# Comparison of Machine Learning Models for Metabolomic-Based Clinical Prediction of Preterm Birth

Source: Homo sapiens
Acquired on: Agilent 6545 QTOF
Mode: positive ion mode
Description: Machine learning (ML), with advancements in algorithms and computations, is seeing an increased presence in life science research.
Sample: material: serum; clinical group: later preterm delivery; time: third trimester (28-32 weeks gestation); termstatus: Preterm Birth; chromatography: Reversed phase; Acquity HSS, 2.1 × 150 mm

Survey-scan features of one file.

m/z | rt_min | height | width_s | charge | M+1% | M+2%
91.014 | 0.75 | 5.2e3 | 4 | 1 | 13 | 13
110.008 | 0.75 | 6.8e4 | 3 | 1 | 12 | 10
151.035 | 0.75 | 1.8e4 | 3 | 1 | 13 | 12
73.532 | 0.75 | 5.3e3 | 4 | - | - | -
147.149 | 0.77 | 5.0e4 | 5 | 1 | 6 | -
133.134 | 0.77 | 1.8e4 | 5 | 1 | 6 | -
168.077 | 0.77 | 5.0e3 | 2 | - | - | -
161.165 | 0.77 | 6.9e4 | 5 | 1 | 6 | -
116.106 | 0.77 | 5.7e3 | 5 | 1 | 8 | -
113.107 | 0.78 | 2.7e4 | 3 | 1 | 5 | -
90.977 | 0.81 | 1.6e4 | 4 | - | - | -
175.119 | 0.81 | 5.6e3 | 3 | - | - | -
158.964 | 0.82 | 1.8e4 | 4 | - | - | -
702.861 | 0.82 | 1.1e4 | 2 | 1 | 6 | -
838.836 | 0.82 | 6.4e3 | 2 | 1 | 9 | -
226.951 | 0.83 | 1.6e5 | 3 | 1 | 2 | 1
430.912 | 0.83 | 2.9e4 | 3 | 1 | 3 | 1
362.925 | 0.83 | 2.5e4 | 3 | 1 | 3 | -
498.900 | 0.83 | 1.6e4 | 2 | 1 | 4 | -
566.887 | 0.83 | 1.3e4 | 2 | 1 | 6 | -
634.874 | 0.83 | 1.2e4 | 2 | 1 | 6 | -
294.938 | 0.83 | 9.0e3 | 3 | 1 | 4 | -
770.849 | 0.83 | 8.3e3 | 2 | 1 | 7 | -
296.065 | 0.83 | 9.2e3 | 3 | 1 | 6 | 6
280.092 | 0.84 | 2.5e5 | 4 | 1 | 5 | 1
348.078 | 0.84 | 4.2e4 | 3 | 1 | 5 | 1
537.193 | 0.84 | 3.9e4 | 2 | 1 | 10 | -
416.065 | 0.84 | 5.6e3 | 3 | 1 | 7 | -
216.922 | 0.85 | 1.8e4 | 2 | - | - | -
104.107 | 0.90 | 2.4e5 | 5 | 1 | 4 | -
257.197 | 0.91 | 1.2e5 | 2 | 1 | 8 | 1
161.165 | 0.91 | 2.3e4 | 6 | - | - | -
204.171 | 0.91 | 1.7e4 | 2 | 1 | 8 | -
246.181 | 0.91 | 1.6e4 | 2 | 1 | 10 | -
242.160 | 0.91 | 1.1e4 | 2 | 1 | 8 | -
112.099 | 0.91 | 1.0e4 | 3 | - | - | -
129.102 | 0.91 | 4.2e5 | 3 | 1 | 5 | -
113.107 | 0.91 | 8.6e4 | 5 | 1 | 5 | -
94.065 | 0.91 | 5.7e3 | 3 | 1 | 7 | -
136.048 | 0.92 | 6.2e3 | 2 | - | - | -
272.197 | 0.93 | 1.7e5 | 4 | 1 | 10 | 1
166.084 | 0.93 | 1.5e5 | 7 | 1 | 5 | -
115.036 | 0.93 | 3.2e4 | 5 | 1 | 3 | -
203.052 | 0.93 | 2.5e4 | 10 | 1 | 5 | -
219.170 | 0.93 | 9.6e3 | 4 | 1 | 8 | -
203.149 | 0.93 | 4.7e3 | 5 | - | - | -
144.102 | 0.95 | 8.1e5 | 9 | 1 | 6 | -
118.123 | 0.95 | 3.2e5 | 8 | 1 | 4 | -
100.112 | 0.95 | 8.1e3 | 7 | - | - | -
277.212 | 0.96 | 3.8e4 | 3 | 1 | 9 | 1
161.128 | 0.96 | 1.9e4 | 6 | - | - | -
175.144 | 0.96 | 1.4e4 | 4 | 1 | 6 | -
262.212 | 0.96 | 1.1e4 | 3 | 1 | 11 | -
134.118 | 0.96 | 2.5e5 | 5 | 1 | 4 | -
192.159 | 0.96 | 2.8e4 | 5 | 1 | 8 | -
160.133 | 0.96 | 2.3e4 | 7 | - | - | -
202.180 | 0.96 | 1.5e4 | 5 | 1 | 8 | -
229.154 | 0.98 | 1.7e4 | 6 | 1 | 9 | -
146.116 | 0.98 | 5.6e3 | 10 | - | - | -
162.113 | 0.99 | 2.0e5 | 10 | 1 | 5 | -
140.068 | 0.99 | 7.1e3 | 12 | - | - | -
258.110 | 0.99 | 1.0e5 | 8 | 1 | 5 | -
118.086 | 1.00 | 5.4e4 | 11 | 1 | 4 | -
114.066 | 1.00 | 4.2e4 | 10 | 1 | 3 | -
138.054 | 1.01 | 5.1e3 | 10 | - | - | -
215.069 | 1.01 | 5.9e3 | 9 | - | - | -
148.096 | 1.03 | 9.0e3 | 10 | - | - | -
189.073 | 1.04 | 3.0e4 | 8 | 1 | 4 | -
130.086 | 1.04 | 6.7e3 | 8 | - | - | -
165.063 | 1.04 | 5.5e3 | 9 | - | - | -
233.062 | 1.05 | 5.3e3 | 18 | - | - | -
132.076 | 1.06 | 1.6e4 | 10 | - | - | -
218.102 | 1.07 | 5.3e3 | 10 | 1 | 10 | -
116.071 | 1.08 | 3.2e4 | 9 | 1 | 4 | -
127.073 | 1.08 | 1.7e4 | 11 | - | - | -
923.012 | 1.09 | 3.0e4 | 33 | - | - | -
259.024 | 1.15 | 6.1e3 | 8 | 1 | 6 | 29
112.028 | 1.20 | 4.6e4 | 7 | - | - | -
166.084 | 1.21 | 5.5e3 | 6 | - | - | -
177.007 | 1.23 | 9.1e3 | 5 | 1 | 4 | -
191.052 | 1.24 | 7.0e3 | 4 | 1 | 5 | -
189.073 | 1.25 | 6.0e4 | 2 | 1 | 4 | 1
118.086 | 1.26 | 2.0e5 | 3 | 1 | 4 | -
72.080 | 1.26 | 2.0e4 | 3 | 1 | 3 | -
134.117 | 1.27 | 2.7e5 | 3 | 1 | 4 | -
280.138 | 1.27 | 3.1e4 | 3 | 1 | 10 | -
192.159 | 1.27 | 2.1e4 | 3 | 1 | 7 | -
130.086 | 1.27 | 1.5e4 | 4 | 1 | 6 | -
161.128 | 1.27 | 1.2e4 | 3 | 1 | 6 | -
186.086 | 1.27 | 9.3e3 | 3 | - | - | -
218.101 | 1.27 | 7.6e3 | 3 | - | - | -
160.132 | 1.27 | 6.7e3 | 3 | - | - | -
121.051 | 1.27 | 2.7e5 | 3 | 1 | 4 | -
182.081 | 1.27 | 1.5e5 | 3 | 1 | 6 | 1
169.036 | 1.27 | 1.2e5 | 3 | 1 | 4 | -
150.058 | 1.27 | 6.7e4 | 3 | 1 | 4 | 3
136.075 | 1.27 | 2.6e4 | 3 | 1 | 8 | -
130.049 | 1.27 | 2.5e4 | 3 | 1 | 5 | -
202.180 | 1.27 | 2.4e4 | 3 | 1 | 8 | -
215.016 | 1.27 | 2.3e4 | 3 | 1 | 5 | -
137.045 | 1.27 | 1.9e4 | 3 | - | - | -
165.055 | 1.27 | 1.7e4 | 3 | 1 | 8 | -
116.106 | 1.27 | 1.4e4 | 4 | - | - | -
173.092 | 1.27 | 1.3e4 | 4 | 1 | 8 | -
262.127 | 1.27 | 1.3e4 | 3 | 1 | 10 | -
133.031 | 1.27 | 1.2e4 | 3 | 1 | 5 | 4
229.154 | 1.27 | 1.2e4 | 5 | 1 | 10 | -
123.044 | 1.27 | 9.1e3 | 3 | - | - | -
175.144 | 1.27 | 8.8e3 | 3 | 1 | 9 | -
98.096 | 1.27 | 7.9e3 | 4 | - | - | -
146.082 | 1.27 | 5.7e3 | 2 | - | - | -
158.153 | 1.27 | 5.5e3 | 3 | 1 | 9 | -
198.073 | 1.27 | 5.5e3 | 6 | - | - | -
220.117 | 1.28 | 1.9e4 | 3 | 1 | 8 | -
174.149 | 1.28 | 5.0e3 | 3 | - | - | -
291.104 | 1.28 | 1.5e4 | 4 | 1 | 8 | 2
294.153 | 1.28 | 1.5e4 | 3 | 1 | 10 | 2
129.052 | 1.29 | 1.6e4 | 7 | - | - | -
187.057 | 1.32 | 7.7e3 | 8 | - | - | -
135.003 | 1.33 | 5.6e3 | 9 | - | - | -
86.096 | 1.36 | 4.1e4 | 7 | 1 | 9 | -
132.102 | 1.36 | 4.0e5 | 7 | 1 | 5 | -
200.089 | 1.37 | 4.8e3 | 7 | 1 | 8 | -
171.062 | 1.38 | 7.1e3 | 14 | - | - | -
112.028 | 1.40 | 1.3e4 | 15 | - | - | -
165.063 | 1.45 | 3.1e4 | 6 | 1 | 5 | -
157.047 | 1.45 | 1.3e4 | 5 | 1 | 8 | -
158.963 | 1.48 | 5.5e3 | 14 | - | - | -
215.052 | 1.51 | 7.3e3 | 6 | - | - | -
154.047 | 1.51 | 4.7e3 | 5 | 1 | 8 | -
276.143 | 1.52 | 4.8e3 | 10 | 1 | 13 | -
294.154 | 1.53 | 1.3e4 | 10 | 1 | 11 | -
132.102 | 1.57 | 1.0e6 | 7 | 1 | 6 | -
86.096 | 1.57 | 9.3e4 | 6 | 1 | 5 | -
155.081 | 1.60 | 7.0e3 | 5 | 1 | 8 | -
320.157 | 1.63 | 1.1e4 | 5 | 1 | 12 | -
199.057 | 1.64 | 3.3e4 | 6 | - | - | -
175.048 | 1.64 | 6.2e3 | 6 | 1 | 9 | -
203.008 | 1.65 | 1.6e4 | 5 | 1 | 4 | -
229.154 | 1.67 | 6.7e3 | 7 | 1 | 11 | -
116.071 | 1.73 | 8.3e3 | 6 | 1 | 5 | -
172.097 | 1.74 | 1.8e4 | 4 | - | - | -
228.084 | 1.75 | 1.1e4 | 5 | 1 | 8 | -
168.063 | 1.75 | 6.6e3 | 6 | - | - | -
289.088 | 1.76 | 7.6e3 | 4 | - | - | -
215.053 | 1.76 | 4.1e4 | 5 | - | - | -
157.084 | 1.78 | 7.7e3 | 7 | 1 | 7 | -
149.019 | 1.80 | 3.8e4 | 5 | 1 | 3 | -
124.990 | 1.80 | 7.6e3 | 5 | - | - | -
189.007 | 1.81 | 7.1e3 | 6 | 1 | 7 | -
154.047 | 1.82 | 5.2e3 | 7 | - | - | -
203.139 | 1.84 | 7.2e3 | 5 | 1 | 11 | -
235.048 | 1.86 | 9.4e3 | 8 | - | - | -
95.025 | 1.86 | 5.2e3 | 7 | - | - | -
173.079 | 1.86 | 7.4e5 | 7 | 1 | 5 | -
151.096 | 1.87 | 4.7e3 | 7 | 1 | 9 | -
262.164 | 1.90 | 2.4e4 | 8 | 1 | 10 | 2
187.058 | 1.92 | 3.4e4 | 6 | 1 | 5 | -
118.086 | 1.94 | 1.7e4 | 8 | 1 | 5 | -
147.003 | 1.97 | 7.1e3 | 6 | 1 | 4 | -
140.068 | 1.98 | 7.8e4 | 5 | - | - | -
169.047 | 1.98 | 4.6e4 | 4 | 1 | 4 | -
289.088 | 1.98 | 1.3e4 | 6 | 1 | 7 | -
185.078 | 1.98 | 9.6e3 | 4 | - | - | -
191.029 | 1.98 | 7.8e3 | 5 | 1 | 5 | -
167.031 | 1.99 | 5.0e3 | 6 | 1 | 7 | -
100.112 | 2.05 | 8.2e5 | 9 | 1 | 6 | -
83.085 | 2.07 | 1.2e4 | 8 | 1 | 5 | -
189.102 | 2.22 | 1.1e4 | 8 | - | - | -
161.018 | 2.25 | 1.4e4 | 6 | 1 | 4 | -
213.073 | 2.33 | 6.9e3 | 9 | - | - | -
186.112 | 2.39 | 5.8e4 | 5 | 1 | 7 | -
157.084 | 2.47 | 6.6e3 | 8 | - | - | -
194.079 | 2.47 | 2.9e4 | 17 | - | - | -
234.133 | 2.50 | 1.1e4 | 10 | 1 | 11 | -
168.063 | 2.50 | 1.5e4 | 7 | - | - | -
305.146 | 2.54 | 8.8e3 | 26 | 1 | 14 | -
166.087 | 2.57 | 8.1e5 | 7 | 1 | 9 | -
323.156 | 2.57 | 5.3e3 | 5 | - | - | -
120.081 | 2.58 | 4.8e5 | 7 | 1 | 6 | -
103.054 | 2.58 | 4.4e4 | 7 | 1 | 6 | -
227.089 | 2.66 | 6.7e3 | 20 | - | - | -
122.058 | 2.66 | 5.0e4 | 6 | 1 | 4 | -
100.076 | 2.67 | 1.1e5 | 6 | 1 | 3 | -
199.057 | 2.68 | 6.8e3 | 9 | - | - | -
134.073 | 2.68 | 2.5e4 | 6 | 1 | 5 | 26
158.118 | 2.71 | 1.3e5 | 5 | 1 | 5 | -
213.073 | 2.71 | 6.7e4 | 10 | 1 | 6 | -
132.102 | 2.71 | 2.9e4 | 7 | - | - | -
154.084 | 2.72 | 1.3e5 | 8 | 1 | 3 | -
198.073 | 2.73 | 6.2e3 | 11 | - | - | -
183.063 | 2.80 | 3.4e4 | 5 | 1 | 5 | -
202.143 | 2.84 | 5.8e3 | 5 | 1 | 11 | -
229.069 | 2.89 | 5.4e3 | 6 | 1 | 9 | -
172.133 | 2.96 | 1.3e4 | 4 | 1 | 8 | -
157.084 | 2.97 | 5.6e4 | 4 | 1 | 5 | 1
217.105 | 2.97 | 1.4e6 | 5 | 1 | 8 | 1
195.122 | 2.97 | 2.5e4 | 4 | 1 | 6 | 1
117.038 | 2.97 | 6.2e3 | 4 | - | - | -
279.074 | 2.98 | 5.2e3 | 4 | 1 | 12 | -
